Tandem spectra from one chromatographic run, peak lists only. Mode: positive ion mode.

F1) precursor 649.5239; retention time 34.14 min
mass/charge,I(rel)
133.086,17.9
151.145,16.8
265.181,14.6
269.243,23.4
287.280,18.2
299.237,17.5
309.281,22.6
312.318,16.1
331.219,17.9
338.324,19.3
378.283,15.7
409.312,17.5
411.342,14.6
464.290,16.1
476.321,15.0
481.457,16.1
517.399,21.2
563.537,20.4
645.469,17.2
646.494,81.0
646.635,17.5
647.489,100.0

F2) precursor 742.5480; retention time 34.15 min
mass/charge,I(rel)
134.090,3.1
135.111,3.3
259.210,4.1
328.750,3.7
342.352,3.0
347.244,3.1
387.241,3.4
425.339,3.7
426.325,3.7
540.750,3.3
582.417,5.2
593.410,3.0
635.477,3.5
722.566,5.9
723.649,3.6
724.599,5.0
725.786,3.9
727.530,3.6
728.548,3.8
739.615,6.4
740.576,13.5
742.548,100.0

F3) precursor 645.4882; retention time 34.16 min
mass/charge,I(rel)
102.126,2.1
130.034,1.3
265.163,1.4
267.232,1.1
279.073,1.2
283.165,1.1
362.156,1.2
369.357,1.6
391.303,1.2
395.356,1.2
416.252,1.1
459.290,2.1
467.358,1.2
484.240,1.2
580.147,1.4
603.545,1.2
624.458,1.2
642.408,2.1
643.085,1.4
643.486,3.6
643.614,2.4
645.487,100.0

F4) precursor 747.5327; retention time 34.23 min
mass/charge,I(rel)
101.058,16.8
293.193,29.0
309.196,17.1
341.341,100.0
363.209,15.3
369.368,18.9
381.272,15.3
389.274,27.2
397.236,23.9
399.386,26.0
400.388,15.6
457.449,20.0
458.314,15.0
490.400,14.7
503.301,22.2
535.390,14.7
698.903,15.0
709.362,20.0
739.404,18.9
743.544,16.2
744.573,35.6
745.576,70.7

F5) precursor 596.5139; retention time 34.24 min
mass/charge,I(rel)
105.067,21.1
111.112,18.1
133.106,25.4
213.221,16.8
271.262,23.3
283.266,16.8
307.293,18.5
327.190,31.5
329.301,100.0
330.322,19.4
333.210,17.7
343.306,20.7
371.220,17.2
373.262,17.2
387.329,30.2
463.386,22.8
557.386,36.6
579.502,45.3
580.485,51.3
593.422,25.9
594.419,18.1
594.560,31.0

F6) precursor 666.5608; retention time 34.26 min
mass/charge,I(rel)
94.073,17.7
101.060,16.1
115.067,39.8
121.097,15.1
130.159,14.7
145.123,81.3
289.235,84.6
311.298,100.0
341.328,13.7
361.277,15.7
371.220,16.1
387.231,13.4
422.151,16.4
465.316,17.1
483.440,16.4
505.372,13.4
649.506,61.2
650.506,20.7
657.485,17.1
663.465,43.5
664.483,25.4
664.617,23.1

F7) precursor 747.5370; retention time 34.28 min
mass/charge,I(rel)
117.097,23.5
133.086,16.7
281.180,17.0
333.768,23.2
336.770,15.4
341.344,56.4
342.343,20.1
358.264,16.7
377.208,19.3
377.797,21.4
380.291,23.0
605.525,17.2
619.441,18.0
648.587,15.4
709.382,18.5
727.388,16.7
728.582,16.2
739.023,44.7
741.485,20.4
744.566,35.0
745.581,100.0
747.546,91.1

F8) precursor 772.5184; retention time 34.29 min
mass/charge,I(rel)
115.089,60.2
262.708,46.9
267.161,50.0
283.286,45.9
285.207,52.1
295.207,44.9
298.242,88.8
302.204,77.6
313.742,56.1
314.311,44.9
319.197,84.7
333.198,100.0
341.326,52.1
365.785,63.3
369.374,77.6
385.159,44.9
399.386,54.1
443.387,49.0
499.365,48.0
501.359,49.0
601.388,89.8
770.369,59.2

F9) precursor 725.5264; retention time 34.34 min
mass/charge,I(rel)
101.054,42.6
117.101,20.3
133.081,30.3
265.167,20.7
298.162,22.7
309.186,24.3
314.248,22.1
333.187,35.4
341.340,25.9
342.347,20.7
355.793,45.8
358.269,28.9
385.359,35.9
421.241,38.4
590.861,28.5
593.346,19.7
683.377,20.5
716.983,31.1
717.517,56.0
719.482,22.5
723.515,38.4
725.527,100.0

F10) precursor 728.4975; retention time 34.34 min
mass/charge,I(rel)
101.061,57.4
117.087,36.0
254.135,58.8
255.153,38.9
295.692,38.0
299.722,54.8
333.180,37.6
341.343,51.2
342.343,32.0
355.782,30.7
378.295,48.2
385.364,64.7
386.364,28.1
595.332,48.5
711.562,41.6
717.501,73.0
719.478,36.3
719.993,32.0
720.460,30.4
725.531,69.3
726.015,100.0
726.552,91.4

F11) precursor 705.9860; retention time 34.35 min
mass/charge,I(rel)
254.150,39.2
283.175,26.9
312.259,29.3
314.252,21.4
341.337,25.2
343.766,28.8
355.794,18.0
360.875,15.6
379.259,16.3
386.424,17.1
421.247,22.1
481.249,16.1
499.365,17.8
551.300,24.8
607.347,17.8
663.441,15.9
694.978,24.3
695.476,18.5
697.443,47.6
701.384,17.8
703.519,100.0
704.004,22.6

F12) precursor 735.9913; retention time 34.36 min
mass/charge,I(rel)
101.059,67.7
280.203,16.4
283.254,18.0
291.739,17.3
294.207,29.3
309.209,22.4
317.196,13.6
324.794,13.8
328.188,12.7
331.233,29.7
346.235,21.0
397.269,23.0
406.296,12.0
441.267,12.4
505.339,11.3
554.167,12.9
596.345,11.3
663.332,11.7
727.988,15.4
733.532,100.0
734.008,20.3
735.989,26.3

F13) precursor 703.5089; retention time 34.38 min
mass/charge,I(rel)
101.059,18.9
298.164,19.9
309.202,19.3
333.174,16.7
341.339,48.5
358.265,19.9
377.807,24.8
379.220,26.5
385.378,20.6
399.813,17.2
419.223,21.0
484.364,19.7
535.465,16.1
553.283,17.6
568.851,19.9
569.348,24.2
683.527,22.9
695.472,23.9
697.487,20.3
700.508,35.0
701.529,48.7
703.507,100.0

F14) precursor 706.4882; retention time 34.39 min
mass/charge,I(rel)
101.058,25.8
117.095,18.2
265.161,18.4
276.173,12.0
289.157,10.7
296.185,16.0
298.165,12.0
311.331,12.5
333.186,14.6
336.256,34.4
336.748,14.3
341.338,21.6
369.381,15.7
377.218,21.9
385.364,16.1
557.421,12.4
697.474,14.6
701.393,21.9
702.418,10.8
704.026,10.9
704.534,26.1
706.486,100.0

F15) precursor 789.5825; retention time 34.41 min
mass/charge,I(rel)
117.086,80.8
130.159,38.4
137.052,31.6
273.187,29.9
282.186,29.4
285.764,27.1
286.239,37.9
287.156,25.4
291.214,73.4
302.220,50.3
308.181,40.7
309.174,27.7
331.224,26.0
341.339,100.0
367.275,29.4
418.290,28.8
425.288,32.7
465.367,27.1
573.510,26.0
714.465,27.7
728.542,27.1
755.397,26.6

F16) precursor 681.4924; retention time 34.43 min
mass/charge,I(rel)
113.057,47.9
133.086,75.3
276.153,80.5
309.189,47.4
314.238,63.7
341.336,94.8
353.212,72.1
356.289,75.8
361.729,56.9
377.222,55.8
385.369,100.0
397.252,47.4
421.224,67.4
485.317,49.5
513.387,54.8
547.342,72.7
663.443,65.3
667.551,75.3
672.962,44.7
675.444,47.4
679.474,74.2
679.705,46.3

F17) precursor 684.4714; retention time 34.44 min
mass/charge,I(rel)
101.062,17.1
133.086,80.5
280.185,21.5
284.205,26.1
298.166,28.1
299.284,20.0
314.231,20.4
333.182,16.4
341.334,26.3
343.339,24.6
377.215,22.8
380.277,33.8
385.358,16.4
415.262,20.4
421.248,34.7
613.331,22.8
667.534,24.6
668.532,26.5
674.498,20.8
675.454,23.2
681.990,32.2
682.534,100.0

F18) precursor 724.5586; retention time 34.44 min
mass/charge,I(rel)
101.062,1.4
133.086,1.8
200.174,1.1
227.203,1.9
254.147,1.3
273.175,1.3
298.245,1.8
353.211,2.1
356.284,2.1
358.260,1.1
360.287,1.7
385.360,3.1
441.318,1.2
546.533,1.1
679.455,1.4
687.496,1.2
705.484,1.2
707.533,1.1
708.512,1.7
721.624,1.2
722.508,2.4
724.557,100.0

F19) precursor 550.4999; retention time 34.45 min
mass/charge,I(rel)
102.065,10.8
111.124,10.2
120.042,38.5
282.272,13.8
283.175,10.0
283.299,79.8
296.306,18.8
298.344,100.0
299.267,14.4
299.335,10.4
341.329,29.5
342.351,24.7
343.321,13.6
361.333,16.8
400.285,24.1
401.282,12.2
405.294,13.2
530.408,29.9
531.424,29.0
533.469,14.4
535.454,15.0
548.439,46.9

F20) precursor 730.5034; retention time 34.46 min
mass/charge,I(rel)
101.064,29.7
102.063,21.1
109.105,15.1
280.197,27.1
294.189,14.4
309.205,16.9
309.708,15.3
324.232,22.5
341.334,15.1
385.358,22.5
395.297,23.0
427.291,16.7
486.393,14.4
529.337,15.8
557.375,26.7
558.371,22.7
560.369,14.8
711.544,36.0
712.596,18.8
727.494,18.6
727.996,56.8
728.571,100.0

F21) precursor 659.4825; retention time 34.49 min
mass/charge,I(rel)
111.111,43.9
117.094,39.3
254.138,35.1
309.196,36.4
315.295,33.5
336.759,37.6
341.342,76.5
353.214,43.1
358.265,41.4
377.218,44.3
385.372,46.0
397.242,33.1
419.232,42.2
421.248,46.8
429.402,39.3
459.274,35.6
485.283,33.9
525.814,38.1
640.498,37.2
650.957,69.0
653.446,33.9
657.495,100.0

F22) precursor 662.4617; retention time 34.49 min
mass/charge,I(rel)
89.053,18.0
133.083,32.9
254.148,31.2
266.175,20.6
276.154,34.8
283.262,20.6
296.191,31.9
311.291,18.7
336.251,31.0
341.341,44.4
377.225,29.8
378.316,22.5
385.367,40.4
402.796,21.0
419.225,22.0
421.238,53.0
524.823,19.6
569.311,29.3
653.445,29.3
653.930,22.2
659.975,22.5
662.468,100.0

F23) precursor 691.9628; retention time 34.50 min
mass/charge,I(rel)
101.054,20.6
117.087,52.6
251.167,19.9
255.229,41.4
256.234,28.2
262.189,40.7
291.205,23.9
307.262,20.6
311.299,23.7
317.198,22.3
324.219,27.0
341.339,27.8
349.251,45.0
369.370,49.0
407.300,56.7
407.415,17.0
460.253,17.9
484.359,17.0
672.501,19.1
677.593,29.4
678.583,29.2
689.502,100.0

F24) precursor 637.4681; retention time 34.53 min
mass/charge,I(rel)
123.114,30.7
133.085,35.8
254.127,33.5
276.158,45.5
300.192,31.2
309.203,50.6
333.172,33.5
335.263,38.1
341.350,33.0
342.349,33.5
343.323,81.8
377.228,33.0
385.365,100.0
386.368,46.0
431.372,35.2
513.413,33.5
623.503,98.3
624.516,34.1
628.950,54.5
631.506,30.7
634.672,33.5
635.469,88.6

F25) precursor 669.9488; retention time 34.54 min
mass/charge,I(rel)
109.062,19.5
116.109,21.1
130.152,20.3
132.057,20.3
302.200,35.9
309.206,18.7
311.304,20.3
311.713,17.5
317.210,21.5
325.300,100.0
345.256,25.1
385.342,25.9
425.329,29.5
433.234,27.9
451.245,17.9
491.278,17.9
549.334,19.5
624.530,20.7
661.493,25.5
667.634,79.3
667.898,18.3
668.365,20.3

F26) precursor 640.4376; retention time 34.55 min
mass/charge,I(rel)
130.152,39.1
265.169,31.6
276.155,72.5
299.299,39.5
327.208,33.0
342.346,41.4
343.329,45.6
344.323,34.9
373.328,33.5
377.207,100.0
385.366,54.4
386.372,58.1
414.274,34.4
419.213,33.5
431.366,33.5
449.415,37.7
591.364,41.8
613.360,46.5
623.497,69.8
624.522,57.7
637.481,36.7
638.542,79.5

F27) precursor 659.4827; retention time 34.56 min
mass/charge,I(rel)
113.055,31.7
133.085,75.3
283.178,42.7
289.171,28.7
295.692,39.3
309.184,58.8
336.751,43.3
341.342,100.0
342.357,31.1
356.301,36.0
377.212,60.0
385.366,48.2
421.232,38.4
513.384,29.9
517.446,28.4
525.314,27.7
613.326,28.4
652.438,27.7
653.939,32.6
656.516,34.5
657.373,70.7
657.527,52.7

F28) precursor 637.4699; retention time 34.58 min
mass/charge,I(rel)
133.086,100.0
265.158,28.2
276.150,28.4
298.174,33.2
299.288,27.4
309.190,62.4
314.233,25.7
327.198,35.7
336.785,23.2
341.335,73.0
343.326,31.2
371.232,41.7
377.800,23.4
385.364,61.3
413.280,29.4
421.237,44.6
442.328,21.7
469.354,25.9
505.283,33.2
613.339,31.4
623.506,39.9
635.377,66.1

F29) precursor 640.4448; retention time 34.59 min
mass/charge,I(rel)
117.086,19.5
133.085,47.3
276.156,28.7
298.164,22.3
327.204,25.3
333.189,51.4
336.261,43.7
341.348,61.9
343.309,39.6
353.214,22.9
358.265,42.8
358.775,20.8
385.373,43.9
421.237,29.5
445.123,19.7
505.297,32.1
513.366,24.6
569.315,31.7
623.506,43.7
624.510,24.2
637.522,33.4
638.517,100.0

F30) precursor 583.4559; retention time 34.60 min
mass/charge,I(rel)
92.049,2.3
95.088,2.0
131.156,2.1
306.124,2.9
317.286,2.3
325.302,5.6
326.329,2.2
362.189,2.3
371.233,3.0
397.315,2.5
402.301,2.5
419.160,2.4
420.164,2.1
441.322,4.3
474.319,2.7
519.315,2.1
530.379,3.4
536.383,2.4
538.437,3.0
539.458,2.0
568.455,2.5
583.449,100.0

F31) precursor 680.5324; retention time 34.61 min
mass/charge,I(rel)
133.086,2.4
267.264,1.4
291.210,1.3
317.705,1.3
324.216,1.3
331.245,1.6
341.340,3.9
369.381,2.3
383.284,1.3
385.376,1.3
421.249,1.3
487.323,1.2
509.372,1.2
615.355,1.4
663.504,4.8
666.522,1.2
667.517,1.2
672.948,1.8
675.456,1.9
676.742,1.3
678.482,3.0
680.528,100.0

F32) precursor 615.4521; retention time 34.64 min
mass/charge,I(rel)
133.082,22.4
276.169,11.4
297.322,11.4
309.190,14.4
336.258,17.7
341.334,39.7
342.344,13.2
353.217,11.2
355.223,11.9
377.208,22.5
385.362,26.6
397.251,9.6
415.259,17.0
419.225,10.5
421.232,18.3
441.276,13.5
459.280,10.3
525.278,9.0
607.470,11.4
609.428,16.0
613.354,17.2
615.443,100.0

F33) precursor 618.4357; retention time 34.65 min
mass/charge,I(rel)
89.058,31.8
133.086,59.3
276.153,45.9
297.315,40.4
298.675,24.5
314.244,36.7
333.177,33.9
341.335,45.2
377.220,70.3
385.365,41.3
429.279,25.1
483.279,37.9
513.395,34.5
525.284,27.8
545.360,33.9
569.319,25.7
570.309,24.2
613.347,30.3
615.432,100.0
616.442,87.8
616.563,57.8
618.435,52.0

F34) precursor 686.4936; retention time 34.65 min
mass/charge,I(rel)
101.058,18.4
258.184,3.0
271.178,2.9
280.187,3.5
291.707,4.0
306.737,5.1
322.235,2.5
327.187,3.0
358.258,4.0
377.201,3.5
385.377,5.7
407.305,2.7
447.290,3.1
478.257,2.6
485.306,3.1
486.315,2.5
513.339,6.0
620.387,3.4
680.587,2.5
684.559,17.0
684.974,3.4
686.492,100.0

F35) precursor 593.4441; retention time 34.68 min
mass/charge,I(rel)
133.084,90.9
135.102,43.0
265.171,78.5
276.152,81.0
299.296,89.3
309.180,44.7
310.328,48.0
328.318,76.0
333.197,43.0
339.323,43.8
347.222,52.1
353.215,54.6
359.121,43.8
377.205,81.0
385.363,81.8
393.207,54.6
421.236,68.6
487.329,54.6
569.324,47.1
574.389,76.9
579.490,100.0
591.405,69.4

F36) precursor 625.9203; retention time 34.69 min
mass/charge,I(rel)
106.028,32.5
136.127,48.0
263.130,40.6
283.267,100.0
284.135,35.8
293.194,42.3
296.331,66.7
346.291,39.0
359.206,42.3
371.085,36.6
371.218,36.6
404.115,33.3
411.365,63.4
412.348,35.0
415.243,35.0
463.330,36.6
469.422,36.6
545.365,34.2
546.481,32.5
607.435,40.6
623.423,56.1
624.369,42.3

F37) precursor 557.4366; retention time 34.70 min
mass/charge,I(rel)
102.125,4.8
555.456,100.0
557.442,65.0

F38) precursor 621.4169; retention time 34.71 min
mass/charge,I(rel)
95.078,8.2
130.163,7.3
134.107,8.5
292.216,7.3
302.083,7.2
319.131,7.2
336.831,7.8
361.234,7.3
366.899,6.6
371.149,6.4
377.223,11.0
391.244,8.1
427.375,7.5
459.362,6.7
484.279,11.5
537.272,6.4
569.302,8.3
605.555,7.5
618.459,11.8
618.602,6.7
619.457,24.4
621.423,100.0

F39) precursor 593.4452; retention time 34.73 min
mass/charge,I(rel)
133.086,67.0
254.135,45.3
283.184,37.8
299.302,30.0
309.176,42.3
314.248,32.6
327.200,38.2
333.184,77.9
341.336,100.0
342.341,47.6
353.213,56.5
377.216,83.9
385.361,93.7
397.263,40.8
421.225,47.6
441.255,31.5
450.268,68.9
459.295,33.7
461.269,54.3
573.376,33.3
579.481,55.4
591.570,37.5

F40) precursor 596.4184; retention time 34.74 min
mass/charge,I(rel)
89.053,25.4
113.058,30.4
125.134,29.8
133.086,58.0
276.152,48.0
287.154,35.4
299.294,67.1
309.191,44.5
333.188,37.6
336.250,43.3
341.349,55.5
343.332,33.9
377.199,64.3
378.226,41.1
383.318,27.6
385.349,41.7
415.252,31.7
419.224,35.4
569.311,56.1
579.490,100.0
587.913,36.4
594.588,58.0

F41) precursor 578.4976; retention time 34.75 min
mass/charge,I(rel)
105.024,8.3
107.081,7.9
130.164,9.2
283.306,21.9
284.299,18.3
285.310,7.7
308.197,8.3
326.377,19.1
333.189,7.6
341.342,100.0
342.338,32.9
407.178,9.7
445.320,9.5
448.220,7.6
461.306,8.1
504.005,9.4
533.487,27.3
575.458,15.1
576.381,65.0
576.519,23.2
576.861,18.5
578.498,68.0

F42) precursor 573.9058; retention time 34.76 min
mass/charge,I(rel)
266.165,41.1
280.119,32.2
341.341,37.8
346.243,33.3
371.215,35.6
372.222,38.9
377.213,47.8
386.376,40.6
391.189,37.8
419.220,46.1
421.233,83.4
439.242,100.0
441.277,33.3
455.324,32.2
463.269,33.3
499.357,32.8
503.320,39.4
557.394,33.3
565.932,35.6
569.310,58.3
570.302,33.9
571.448,38.9

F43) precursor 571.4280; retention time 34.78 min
mass/charge,I(rel)
133.092,100.0
178.116,34.5
298.327,29.8
303.245,45.6
309.186,80.6
310.189,40.8
327.194,44.0
334.205,29.3
351.209,34.5
371.240,52.3
377.202,48.2
378.223,62.8
385.361,60.2
421.252,36.1
441.283,31.4
463.241,32.5
481.258,42.4
547.340,34.5
554.421,31.4
568.422,48.2
569.315,51.9
571.432,96.3

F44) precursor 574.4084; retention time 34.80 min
mass/charge,I(rel)
133.081,26.1
283.181,20.4
297.310,26.1
331.204,22.7
333.193,41.5
341.330,76.6
377.284,20.1
378.223,24.1
386.364,38.8
419.219,33.8
421.251,45.1
436.762,20.4
439.740,28.1
485.332,28.4
513.381,29.8
517.361,21.1
525.273,52.2
551.298,30.1
565.381,37.8
569.305,100.0
570.301,30.4
572.409,35.8

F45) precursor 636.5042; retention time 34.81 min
mass/charge,I(rel)
102.138,2.9
109.099,2.5
130.068,2.4
227.202,3.6
273.203,2.7
283.264,2.4
304.041,2.3
308.224,2.6
315.227,2.5
359.273,3.8
371.214,4.9
383.367,2.7
397.239,2.7
451.336,3.0
491.307,2.6
551.346,2.5
579.495,2.8
617.415,3.4
619.480,3.7
633.471,10.1
634.467,12.7
636.504,100.0

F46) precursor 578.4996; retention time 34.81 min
mass/charge,I(rel)
96.085,9.2
117.086,17.7
118.088,8.6
283.296,80.9
284.295,15.3
298.340,14.2
341.344,64.0
342.340,28.9
344.360,15.1
345.254,8.6
399.380,15.1
450.373,10.6
454.356,9.0
464.270,10.4
533.470,32.1
534.490,18.5
561.483,12.0
575.397,17.5
576.386,100.0
576.533,44.2
576.884,74.7
578.505,50.2

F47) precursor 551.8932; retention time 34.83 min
mass/charge,I(rel)
130.157,14.5
133.084,32.0
282.271,13.2
283.286,13.7
285.291,35.6
296.286,40.2
298.348,100.0
299.339,45.3
309.194,16.6
314.300,39.0
336.269,13.0
341.340,37.4
342.353,20.5
343.315,74.0
345.334,16.6
377.221,39.0
401.352,30.6
421.230,16.4
535.463,36.1
537.436,13.5
549.534,29.4
550.377,25.1

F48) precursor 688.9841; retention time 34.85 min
mass/charge,I(rel)
101.056,100.0
117.094,8.3
130.155,6.1
265.183,6.9
278.216,6.9
287.201,10.0
287.267,8.1
294.684,10.4
307.744,7.9
309.232,10.9
309.720,7.5
321.734,11.8
330.746,6.5
331.727,6.5
350.755,12.2
371.226,8.4
429.281,8.8
503.314,7.2
563.391,7.0
587.377,7.8
686.488,36.3
686.644,7.1

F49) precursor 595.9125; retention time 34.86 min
mass/charge,I(rel)
97.101,46.7
254.144,57.0
297.295,46.7
298.679,46.7
303.256,49.6
305.144,48.6
311.288,46.7
314.244,54.2
327.205,59.8
337.272,49.6
341.336,69.2
377.219,55.1
385.372,49.6
397.252,48.6
403.200,74.8
421.246,61.7
459.281,56.1
503.293,47.7
579.481,62.6
580.461,100.0
593.385,75.7
593.541,79.5

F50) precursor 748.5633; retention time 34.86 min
mass/charge,I(rel)
117.094,25.2
130.155,17.8
273.179,29.2
283.299,30.8
298.256,21.1
300.227,19.8
311.325,21.3
341.342,37.9
356.293,20.7
389.256,56.3
399.368,25.0
429.285,13.8
482.379,14.2
488.336,13.8
547.357,22.4
581.292,15.0
679.449,16.3
729.512,16.3
745.580,14.2
746.551,75.9
746.999,15.5
748.569,100.0

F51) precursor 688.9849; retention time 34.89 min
mass/charge,I(rel)
101.057,100.0
102.059,4.9
105.100,4.6
109.103,4.4
265.172,7.9
280.183,5.6
287.257,4.6
293.206,4.7
294.186,5.7
302.795,4.6
323.716,4.4
333.215,11.7
350.779,6.8
391.248,4.3
425.344,4.7
429.283,5.4
450.304,6.3
472.298,5.4
482.352,6.0
570.131,5.0
589.369,6.7
686.500,15.9

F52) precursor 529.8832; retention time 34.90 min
mass/charge,I(rel)
265.166,62.2
274.148,41.1
314.244,60.0
316.208,62.2
327.203,47.8
345.198,55.6
384.212,54.5
395.719,50.0
401.276,47.8
422.233,71.1
422.727,38.9
429.276,48.9
437.499,40.0
443.304,38.9
459.265,51.1
481.270,65.6
482.264,44.5
514.397,68.9
525.288,91.2
526.283,50.0
527.327,100.0
527.540,41.1

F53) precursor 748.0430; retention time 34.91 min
mass/charge,I(rel)
101.055,37.9
115.072,26.9
117.087,58.9
271.193,27.7
273.177,49.4
283.299,28.8
291.234,31.6
302.704,31.2
311.331,28.5
341.339,38.3
342.326,43.9
349.249,62.4
356.297,25.3
369.364,28.5
389.244,25.7
399.386,59.3
540.443,28.8
545.355,25.3
621.432,30.4
744.593,27.7
745.580,100.0
748.052,29.2

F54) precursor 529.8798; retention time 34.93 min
mass/charge,I(rel)
104.998,47.9
107.078,40.7
117.084,100.0
133.086,76.4
243.143,32.9
276.186,31.4
291.195,34.3
301.282,32.9
309.183,32.9
328.207,35.7
333.183,43.6
377.221,62.2
384.256,33.6
415.235,32.1
420.208,40.0
437.228,33.6
469.397,33.6
510.408,54.3
512.419,44.3
525.276,37.9
526.286,35.0
527.380,77.9

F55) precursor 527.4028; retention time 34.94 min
mass/charge,I(rel)
97.097,49.3
109.094,37.3
130.156,66.2
133.100,67.6
283.176,30.3
286.139,30.3
327.204,100.0
328.263,31.7
339.299,31.0
342.333,30.3
353.311,34.5
375.195,43.7
377.217,50.0
378.338,34.5
456.347,45.1
478.368,32.4
497.368,40.1
509.390,37.3
524.409,38.0
524.578,69.0
525.299,68.3
525.424,36.6

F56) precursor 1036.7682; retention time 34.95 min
mass/charge,I(rel)
103.076,3.4
131.074,3.3
133.119,3.2
133.856,2.5
253.282,2.4
365.066,2.9
381.287,2.5
385.371,2.4
407.317,2.3
445.284,2.2
497.174,1.5
648.773,2.2
734.529,1.6
869.305,2.1
875.824,2.7
938.739,1.5
959.664,2.2
973.967,2.8
1019.770,2.4
1020.733,6.3
1031.546,1.6
1036.770,100.0

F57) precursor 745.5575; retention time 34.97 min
mass/charge,I(rel)
117.089,64.6
270.697,27.9
283.286,24.5
285.255,21.5
291.210,47.3
329.294,34.3
349.262,33.6
369.373,17.9
371.240,36.4
407.298,35.4
417.373,17.3
429.282,17.9
447.289,19.1
465.328,45.8
488.327,22.4
598.452,23.6
621.408,20.0
720.494,22.4
737.507,20.3
742.589,37.0
743.592,100.0
745.556,94.5

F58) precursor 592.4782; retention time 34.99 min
mass/charge,I(rel)
109.047,76.6
199.191,54.5
255.156,51.9
268.270,53.3
283.166,57.1
283.259,62.3
309.320,71.4
310.334,58.4
338.870,54.5
385.354,97.4
417.251,53.3
463.436,51.9
515.311,55.8
517.352,53.3
524.283,58.4
554.370,64.9
565.555,54.5
573.387,81.8
574.828,68.8
577.457,66.3
579.492,51.9
590.436,100.0

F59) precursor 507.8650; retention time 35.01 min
mass/charge,I(rel)
105.066,37.6
276.198,40.6
283.167,55.4
284.315,37.6
309.174,36.6
312.327,50.5
320.004,41.6
328.291,36.6
336.189,53.5
352.309,81.2
364.776,47.5
377.209,63.4
385.360,53.5
391.197,65.3
421.222,100.0
425.339,45.6
466.263,41.6
476.193,41.6
481.266,47.5
485.379,40.6
491.436,36.6
505.456,74.3

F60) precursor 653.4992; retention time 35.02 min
mass/charge,I(rel)
129.040,1.9
257.229,2.4
259.153,1.9
283.259,2.6
295.707,1.9
304.704,2.6
309.283,6.4
324.299,2.1
325.302,2.9
329.310,1.8
382.775,2.2
385.347,1.8
430.317,2.1
449.409,1.9
493.375,2.1
503.317,2.0
635.480,2.4
639.504,4.2
650.296,2.0
650.514,2.1
651.643,3.4
653.492,100.0

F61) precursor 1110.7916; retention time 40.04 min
mass/charge,I(rel)
158.964,10.6
430.913,100.0
431.916,7.9
566.886,35.8
702.860,25.4
838.838,54.1
839.838,6.4
974.815,5.9

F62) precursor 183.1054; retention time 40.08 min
mass/charge,I(rel)
73.925,11.0
81.066,38.3
91.047,29.2
93.062,14.3
94.994,25.3
95.090,34.4
97.023,26.6
98.028,31.8
99.035,24.0
105.069,48.0
107.044,53.9
109.081,100.0
110.101,14.9
113.064,37.0
114.061,31.8
115.053,29.2
124.024,20.1
135.007,8.4
137.095,32.5
168.096,32.5
183.107,48.7

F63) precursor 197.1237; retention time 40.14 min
mass/charge,I(rel)
91.046,24.5
94.043,18.0
95.080,27.2
97.024,86.9
99.023,12.6
99.066,22.0
103.059,42.2
105.068,43.9
106.074,25.2
107.053,100.0
108.051,17.8
109.080,18.0
111.047,41.7
112.050,12.1
113.061,21.7
116.050,11.9
123.040,18.0
123.102,18.5
139.038,24.7
141.049,23.7
167.069,13.3
168.082,31.1

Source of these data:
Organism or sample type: Streptomyces
Instrument: micrOTOF-Q II
Study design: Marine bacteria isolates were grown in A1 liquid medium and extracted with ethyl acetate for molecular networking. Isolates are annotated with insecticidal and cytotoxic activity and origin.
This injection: method: C18 reverse phase, ESI positive, micrOTOF-Q II; material: bacterial culture extract; medium: A1 liquid medium; insecticidal activity class: C; setting: deep sea; extract: ethyl acetate
Dataset: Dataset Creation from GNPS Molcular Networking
